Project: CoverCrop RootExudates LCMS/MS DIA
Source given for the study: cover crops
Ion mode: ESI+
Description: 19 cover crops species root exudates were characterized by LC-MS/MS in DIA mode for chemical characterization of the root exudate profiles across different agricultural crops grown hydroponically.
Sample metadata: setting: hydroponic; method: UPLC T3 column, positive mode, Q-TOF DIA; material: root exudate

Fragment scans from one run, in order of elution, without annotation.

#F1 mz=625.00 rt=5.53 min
114.0915;76
126.1278;87
340.1908;68
363.1429;60
367.2090;69
385.0706;96
431.2256;100
479.1529;76
516.2830;70
564.3622;61

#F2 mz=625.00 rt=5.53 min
91.0544;42
114.0915;54
126.1277;94
367.2083;77
385.0702;71
423.3615;50
431.2247;100
479.1513;47
483.2198;40
564.3611;63

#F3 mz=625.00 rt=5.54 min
91.0543;31
114.0917;37
126.1279;88
367.2093;100
385.0706;39
423.3621;52
431.2249;85
479.1531;30
483.2200;30
564.3614;82

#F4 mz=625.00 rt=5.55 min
114.0915;27
126.1279;60
199.1359;22
228.1727;34
367.2087;100
423.3621;42
431.2249;46
464.3084;23
564.3615;84
565.3646;23

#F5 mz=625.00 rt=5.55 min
114.0916;20
126.1277;30
199.1361;26
228.1732;38
367.2090;100
423.3624;37
431.2255;22
464.3096;19
564.3624;68
565.3643;20

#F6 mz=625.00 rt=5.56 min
114.0919;21
199.1358;26
226.1592;19
228.1738;39
287.0556;18
367.2090;100
368.2126;19
396.2723;21
423.3618;29
564.3622;61

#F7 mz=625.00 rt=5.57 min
114.0918;26
123.0813;24
199.1359;25
226.1600;26
228.1730;41
287.0558;29
367.2088;100
396.2716;29
423.3614;23
564.3620;68

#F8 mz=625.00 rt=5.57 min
91.0542;31
114.0916;41
123.0809;35
226.1591;30
228.1723;51
287.0554;44
367.2088;100
396.2720;42
479.1531;35
564.3616;84

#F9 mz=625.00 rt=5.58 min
91.0545;52
114.0916;67
151.0397;52
228.1729;74
367.2095;100
396.2714;73
431.2250;51
479.1528;59
482.2733;63
564.3614;90

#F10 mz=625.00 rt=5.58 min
91.0545;52
114.0918;59
151.0396;54
228.1732;83
240.1759;67
367.2091;56
396.2716;100
479.1530;56
482.2723;74
538.2956;55

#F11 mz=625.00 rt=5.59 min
91.0548;36
114.0915;41
228.1733;72
240.1752;71
281.1722;40
385.0709;41
396.2722;100
479.1532;39
482.2725;60
538.2944;55

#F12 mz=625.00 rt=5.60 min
114.0917;37
228.1736;70
240.1751;91
281.1730;43
385.0704;44
396.2715;100
479.1523;39
482.2728;49
538.2950;65
564.3613;36

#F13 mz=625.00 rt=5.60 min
228.1738;63
238.1601;46
240.1756;100
281.1722;43
396.2715;86
423.3619;37
479.1534;38
482.2720;38
538.2960;52
564.3615;48

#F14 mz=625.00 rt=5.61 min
228.1734;46
238.1598;60
240.1750;100
281.1731;36
385.0704;36
396.2721;65
423.3623;59
479.1533;40
505.3713;34
564.3619;57

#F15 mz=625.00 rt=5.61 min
238.1598;70
240.1752;90
385.0709;34
396.2720;42
423.3621;100
479.1532;48
505.3716;37
564.3621;43
581.3833;60
599.3937;36

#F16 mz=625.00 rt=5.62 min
238.1596;56
240.1749;69
265.1076;36
385.0704;32
423.3615;100
437.3412;39
441.3723;33
479.1523;52
581.3832;81
599.3934;41

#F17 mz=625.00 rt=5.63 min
238.1603;45
240.1753;62
265.1075;47
396.2717;37
423.3619;95
437.3412;53
479.1527;72
581.3834;100
582.3870;36
599.3935;40

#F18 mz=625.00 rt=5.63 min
240.1750;61
265.1075;50
396.2714;47
423.3621;82
437.3412;55
479.1528;76
564.3615;35
581.3833;100
582.3869;37
599.3952;39

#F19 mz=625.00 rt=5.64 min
114.0915;47
240.1753;91
265.1071;70
396.2720;60
423.3619;77
437.3407;56
439.3565;43
479.1526;100
564.3619;87
581.3817;92

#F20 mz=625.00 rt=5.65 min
114.0915;42
207.0657;31
226.1596;32
240.1750;72
265.1073;53
396.2716;40
439.3560;33
479.1529;78
564.3613;100
581.3818;39

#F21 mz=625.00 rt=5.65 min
114.0914;35
207.0652;29
208.1122;38
240.1749;65
265.1075;51
367.2083;25
386.2146;44
479.1524;70
564.3610;100
565.3638;31

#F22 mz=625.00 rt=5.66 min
114.0917;34
207.0653;29
208.1126;62
222.1280;42
240.1753;65
265.1073;53
386.2144;49
479.1524;73
564.3616;100
565.3635;29

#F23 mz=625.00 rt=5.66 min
114.0918;38
207.0658;37
208.1125;100
222.1280;80
240.1750;77
265.1074;61
351.2139;36
386.2144;54
479.1522;89
564.3620;98

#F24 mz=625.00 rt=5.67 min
114.0918;38
207.0657;30
208.1122;100
222.1284;85
240.1756;62
265.1079;54
475.2531;45
479.1540;80
560.3088;37
564.3635;53

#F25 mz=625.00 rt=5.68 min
149.0236;36
207.0655;36
208.1124;100
222.1281;82
240.1750;50
265.1073;57
475.2510;70
479.1526;86
560.3079;48
564.3615;36

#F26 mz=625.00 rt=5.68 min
149.0233;41
207.0655;41
208.1123;85
222.1279;71
240.1752;49
265.1071;59
469.1106;47
475.2510;84
479.1532;100
560.3085;49

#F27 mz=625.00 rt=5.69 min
149.0239;48
208.1119;64
222.1287;55
228.1731;59
240.1748;50
265.1071;67
367.2090;46
469.1104;63
475.2513;80
479.1520;100

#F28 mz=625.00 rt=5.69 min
114.0913;50
149.0237;49
228.1736;76
237.0761;51
240.1748;61
265.1070;65
367.2088;67
469.1104;94
475.2513;52
479.1522;100

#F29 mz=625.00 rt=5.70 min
114.0914;39
149.0232;39
228.1733;55
237.0757;58
240.1748;61
265.1068;52
367.2085;71
417.2816;34
469.1100;100
479.1527;77

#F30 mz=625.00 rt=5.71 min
114.0916;34
149.0237;37
193.0501;36
228.1730;36
237.0762;59
240.1757;80
265.1072;44
367.2091;74
469.1105;100
479.1527;61

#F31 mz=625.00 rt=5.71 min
114.0916;29
149.0237;30
193.0498;25
207.0660;24
237.0762;44
240.1756;100
265.1071;35
367.2090;64
469.1098;72
479.1529;53

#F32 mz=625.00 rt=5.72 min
114.0912;23
149.0236;20
237.0762;21
240.1758;100
241.1786;19
265.1074;28
276.1022;25
367.2085;39
469.1100;34
479.1523;38

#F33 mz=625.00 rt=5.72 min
114.0914;25
149.0237;20
207.0659;20
240.1763;100
241.1799;19
265.1074;26
276.1023;35
367.2094;29
479.1532;37
577.3933;23

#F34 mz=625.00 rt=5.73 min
114.0911;28
149.0237;27
207.0656;24
240.1771;100
252.1753;28
265.1074;28
276.1021;50
367.2092;30
479.1530;38
577.3932;30

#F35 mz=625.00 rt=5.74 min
114.0915;32
149.0237;40
207.0661;30
240.1764;100
252.1745;41
265.1074;32
276.1020;67
367.2082;31
479.1529;42
577.3926;30

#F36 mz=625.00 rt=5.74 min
114.0920;38
144.0449;43
149.0234;56
207.0663;41
240.1762;100
252.1752;53
276.1024;51
281.1727;44
479.1534;38
582.3215;38

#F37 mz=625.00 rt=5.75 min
114.0915;38
144.0445;49
149.0234;67
207.0651;43
229.0479;39
240.1753;100
252.1754;55
281.1728;64
461.3079;34
582.3219;48

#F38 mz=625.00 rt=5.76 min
114.0916;36
138.0914;36
144.0448;39
149.0236;71
207.0658;41
229.0475;45
240.1756;100
252.1748;45
281.1726;67
582.3207;39

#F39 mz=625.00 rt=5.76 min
138.0913;46
149.0234;67
207.0655;41
210.1294;40
226.1589;37
229.0479;57
240.1747;100
252.1749;45
281.1724;60
435.1263;43

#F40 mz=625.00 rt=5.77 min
138.0913;41
149.0234;61
207.0655;43
210.1296;40
229.0483;72
240.1752;100
252.1751;44
281.1727;43
367.2088;51
435.1261;51

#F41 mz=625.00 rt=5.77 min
149.0235;54
207.0661;46
210.1298;36
229.0478;77
240.1752;100
252.1747;43
279.2070;35
315.1785;41
367.2090;56
435.1265;62

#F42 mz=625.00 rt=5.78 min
114.0919;33
149.0237;53
207.0658;51
229.0478;94
240.1755;100
252.1751;46
279.2067;35
315.1786;47
367.2089;58
435.1263;73

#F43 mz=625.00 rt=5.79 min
114.0915;35
149.0237;54
207.0656;53
229.0479;100
240.1756;95
244.2053;35
252.1750;45
315.1786;53
367.2087;58
435.1261;76

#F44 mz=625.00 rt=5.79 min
114.0916;46
149.0237;57
207.0657;58
229.0477;100
240.1754;95
252.1746;49
315.1784;60
367.2088;63
435.1265;72
519.2772;76

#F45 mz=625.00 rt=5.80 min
114.0914;42
149.0234;43
229.0476;59
240.1756;72
244.2062;52
252.1750;41
315.1786;49
367.2090;49
495.3585;52
519.2772;100

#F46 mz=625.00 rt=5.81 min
114.0916;47
221.1279;47
222.1284;74
240.1756;85
244.2061;68
303.2064;65
430.2408;63
495.3572;67
513.1367;51
519.2773;100

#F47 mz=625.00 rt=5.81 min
135.0808;49
221.1279;47
222.1279;100
240.1752;65
244.2060;47
303.2065;71
430.2408;49
495.3570;41
513.1360;45
519.2765;42

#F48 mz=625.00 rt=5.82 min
135.0807;56
161.0601;26
221.1279;40
222.1282;100
240.1756;50
244.2059;29
303.2067;54
430.2408;27
513.1370;38
598.2275;28

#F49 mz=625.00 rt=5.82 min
135.0808;74
161.0599;32
221.1284;34
222.1281;100
240.1754;44
244.2063;31
303.2069;45
513.1368;49
598.2278;33
616.2391;28

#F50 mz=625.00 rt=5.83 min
135.0806;100
161.0596;39
222.1279;89
229.0477;32
240.1754;51
244.2061;44
303.2069;36
513.1363;61
598.2272;32
616.2384;29

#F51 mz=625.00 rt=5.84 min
135.0807;100
149.0235;29
161.0599;43
207.0655;26
222.1279;56
229.0478;50
240.1758;54
244.2064;60
435.1264;35
513.1367;59

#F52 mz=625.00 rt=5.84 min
135.0807;100
149.0234;38
161.0599;46
207.0656;41
222.1281;42
229.0480;81
240.1757;88
244.2063;84
435.1258;58
513.1364;56

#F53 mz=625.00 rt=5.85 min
135.0809;63
149.0237;43
207.0663;42
229.0481;81
240.1764;100
244.2065;80
246.2428;36
252.1753;36
435.1271;58
513.1375;35

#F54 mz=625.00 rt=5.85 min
135.0807;33
149.0237;42
207.0659;40
229.0478;66
240.1767;100
244.2060;59
252.1752;40
390.3002;35
425.1786;36
435.1266;44

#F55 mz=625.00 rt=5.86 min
114.0918;35
149.0236;51
207.0657;40
228.1739;53
229.0481;55
240.1768;100
244.2064;56
252.1754;54
390.2990;54
425.1790;38

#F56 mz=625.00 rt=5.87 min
114.0914;45
149.0235;63
199.1362;42
207.0661;44
228.1743;98
229.0479;39
240.1767;100
244.2062;58
252.1754;64
390.2994;69

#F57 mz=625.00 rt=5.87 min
114.0918;30
149.0235;46
199.1360;43
207.0660;29
228.1746;100
240.1758;67
244.2060;40
252.1751;40
390.2998;33
421.3461;37

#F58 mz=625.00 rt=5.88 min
114.0914;28
149.0233;48
199.1359;42
207.0659;28
228.1745;100
240.1753;80
244.2060;37
252.1752;33
421.3459;42
439.3556;25

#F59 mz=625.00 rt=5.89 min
114.0915;27
149.0235;47
199.1362;32
207.0658;29
228.1740;76
240.1751;100
244.2062;38
252.1753;32
421.3468;35
439.3565;30

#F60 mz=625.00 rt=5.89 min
114.0917;24
149.0237;39
207.0655;26
228.1737;40
240.1752;100
244.2064;32
246.1316;30
252.1750;29
421.3459;24
439.3561;29

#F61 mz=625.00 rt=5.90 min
114.0914;29
149.0234;40
207.0657;29
228.1725;29
240.1748;100
244.2058;35
246.1312;40
252.1748;32
439.3561;31
563.3025;24

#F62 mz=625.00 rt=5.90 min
114.0914;33
149.0235;49
207.0653;34
240.1749;100
244.2063;42
246.1311;43
252.1750;32
403.0997;28
439.3570;28
563.3033;53

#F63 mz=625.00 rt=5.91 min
114.0913;38
149.0234;67
207.0652;45
229.0473;34
240.1746;100
244.2058;52
252.1744;38
256.2053;34
403.0992;48
563.3025;87

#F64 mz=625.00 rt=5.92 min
114.0920;44
149.0236;79
207.0656;53
229.0476;46
240.1751;100
244.2062;59
252.1745;38
403.0997;60
557.1624;66
563.3038;88

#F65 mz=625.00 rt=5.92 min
114.0916;32
149.0236;71
207.0658;44
229.0473;39
240.1751;74
244.2063;47
252.1749;35
403.1003;56
557.1631;100
563.3041;40

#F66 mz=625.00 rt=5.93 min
149.0232;48
207.0654;28
229.0472;25
240.1749;49
244.2060;33
252.1748;27
256.2058;22
403.0995;33
557.1622;100
558.1653;27

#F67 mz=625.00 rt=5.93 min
149.0236;31
207.0659;18
240.1750;36
244.2062;23
252.1747;19
256.2062;17
351.2136;21
403.1001;20
557.1629;100
558.1661;26

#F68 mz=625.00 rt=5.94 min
149.0237;20
240.1750;27
244.2058;17
252.1746;15
256.2060;13
351.2133;18
390.3002;15
403.1000;12
557.1625;100
558.1655;26

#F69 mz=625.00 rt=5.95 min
149.0236;15
240.1754;19
244.2064;12
252.1746;11
256.2062;9
351.2135;12
390.2996;11
474.2672;11
557.1628;100
558.1660;27

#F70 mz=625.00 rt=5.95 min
128.0342;11
149.0235;12
210.1148;10
240.1750;17
244.2058;11
252.1749;10
254.1199;14
513.1365;12
557.1625;100
558.1655;26

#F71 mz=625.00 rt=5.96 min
128.0344;21
149.0237;16
210.1143;19
240.1749;22
244.2059;14
254.1197;25
254.1912;15
513.1365;24
557.1623;100
558.1653;26

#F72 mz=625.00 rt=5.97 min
128.0344;39
149.0235;27
210.1143;35
240.1751;38
244.2060;25
254.1197;48
254.1912;32
513.1367;60
557.1630;100
558.1661;25

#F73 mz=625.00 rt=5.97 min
128.0343;41
149.0234;35
210.1143;39
240.1749;46
244.2058;32
254.1199;54
254.1910;42
351.2132;33
513.1364;100
557.1622;55

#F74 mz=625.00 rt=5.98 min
128.0346;30
149.0236;30
210.1144;25
240.1750;40
244.2059;29
252.1755;26
254.1201;37
254.1912;33
351.2134;30
513.1366;100

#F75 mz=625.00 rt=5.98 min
149.0236;33
240.1750;50
244.2059;39
252.1758;42
254.1198;31
254.1908;34
256.2060;31
351.2128;33
389.2507;37
513.1360;100

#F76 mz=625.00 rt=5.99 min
228.1733;56
240.1753;79
244.2059;67
252.1758;76
256.2058;55
366.2245;58
389.2508;95
455.3512;78
513.1369;100
557.1628;58

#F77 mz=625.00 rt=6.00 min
228.1737;50
240.1755;57
244.2061;62
252.1756;68
254.1907;42
256.2061;45
351.2130;45
389.2507;100
455.3513;80
557.1625;57

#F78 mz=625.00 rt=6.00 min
228.1740;50
240.1753;42
244.2060;52
252.1752;65
254.1906;46
256.2062;40
351.2140;39
389.2512;100
455.3519;68
557.1633;65

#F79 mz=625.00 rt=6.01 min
228.1736;45
240.1750;34
244.2060;45
252.1749;61
254.1906;55
256.2057;35
389.2509;100
455.3517;42
557.1631;77
607.3297;48

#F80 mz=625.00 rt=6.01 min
228.1734;34
240.1751;31
244.2061;36
252.1751;49
254.1908;49
256.2058;29
389.2513;100
557.1631;81
563.3030;24
607.3300;46

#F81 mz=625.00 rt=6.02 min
228.1731;22
240.1752;31
244.2065;30
252.1753;35
254.1913;33
256.2062;24
389.2515;100
557.1637;60
563.3038;19
607.3306;31

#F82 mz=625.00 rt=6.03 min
240.1751;27
244.2060;27
252.1749;25
254.1909;22
256.2059;21
389.2508;100
390.2542;20
557.1628;33
601.1891;60
602.1927;18

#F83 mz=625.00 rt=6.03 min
135.0811;12
240.1750;15
244.2064;17
252.1753;14
254.1908;11
256.2058;13
389.2510;66
390.2548;12
601.1890;100
602.1932;30

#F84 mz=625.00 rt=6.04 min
135.0809;10
240.1756;8
244.2065;8
252.1753;6
256.2064;7
389.2514;35
390.2554;6
601.1893;100
602.1935;30
603.1956;6

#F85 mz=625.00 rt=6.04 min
135.0807;10
240.1750;5
244.2061;5
256.2060;5
351.2136;5
389.2507;26
390.2555;5
601.1888;100
602.1926;30
603.1945;7

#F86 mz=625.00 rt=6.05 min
135.0807;9
149.0238;5
256.2062;4
351.2132;5
389.2506;21
601.1890;100
602.1926;30
603.1955;7
617.1625;4

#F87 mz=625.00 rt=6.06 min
135.0809;7
149.0235;5
222.1282;5
389.2509;19
601.1898;100
602.1940;22
603.1956;5
617.1632;5

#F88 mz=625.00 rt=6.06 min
149.0237;4
222.1284;5
389.2514;14
601.1882;100
602.1932;24
603.1990;5
617.1633;4

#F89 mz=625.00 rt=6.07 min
222.1279;5
254.1945;5
389.2511;11
601.1894;100
602.1935;25
603.1953;5

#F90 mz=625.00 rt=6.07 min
149.0233;5
222.1277;10
240.1750;6
254.1951;11
256.2057;4
351.2137;4
389.2509;17
601.1888;100
602.1924;30
603.1956;7

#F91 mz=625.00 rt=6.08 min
222.1277;18
240.1748;12
252.1748;7
254.1970;21
256.2058;8
351.2136;12
389.2509;28
601.1886;100
602.1923;28
603.1952;6

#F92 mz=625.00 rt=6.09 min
222.1279;53
240.1748;29
244.2058;16
252.1750;21
254.1987;43
256.2063;20
351.2137;42
389.2509;65
601.1888;100
602.1923;28

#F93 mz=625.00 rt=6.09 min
222.1277;100
240.1746;43
244.2059;26
252.1750;32
254.1976;47
256.2059;31
258.2212;24
351.2134;70
389.2506;79
601.1887;54

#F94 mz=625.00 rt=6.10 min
222.1278;100
240.1749;41
244.2059;26
252.1749;26
254.1958;29
256.2060;31
351.2138;57
389.2509;60
441.2090;29
601.1893;29

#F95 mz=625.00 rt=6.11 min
222.1280;100
240.1751;50
244.2060;29
252.1749;27
254.1933;26
256.2059;36
351.2136;47
389.2513;50
441.2096;51
601.1891;32

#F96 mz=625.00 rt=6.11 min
135.0808;40
222.1278;100
240.1747;83
244.2056;41
256.2060;54
351.2142;41
389.2505;51
441.2090;77
601.1890;62
619.4399;73

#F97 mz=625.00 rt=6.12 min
135.0809;42
222.1279;52
240.1749;87
252.1750;39
254.1913;36
256.2064;53
441.2096;53
455.3514;42
601.1891;74
619.4399;100

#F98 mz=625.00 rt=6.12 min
135.0807;46
156.0772;46
240.1749;86
252.1751;44
256.2060;51
452.3116;53
455.3509;86
506.3565;57
601.1891;100
619.4399;97

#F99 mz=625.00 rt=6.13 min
240.1748;55
256.2056;32
452.3114;36
455.3510;100
456.3545;32
473.3617;34
506.3558;66
601.1884;66
607.3283;32
619.4376;47

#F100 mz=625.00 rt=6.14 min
240.1749;31
254.1923;20
256.2058;19
437.3410;29
455.3513;100
456.3545;31
473.3615;39
506.3556;52
601.1887;27
619.4360;18
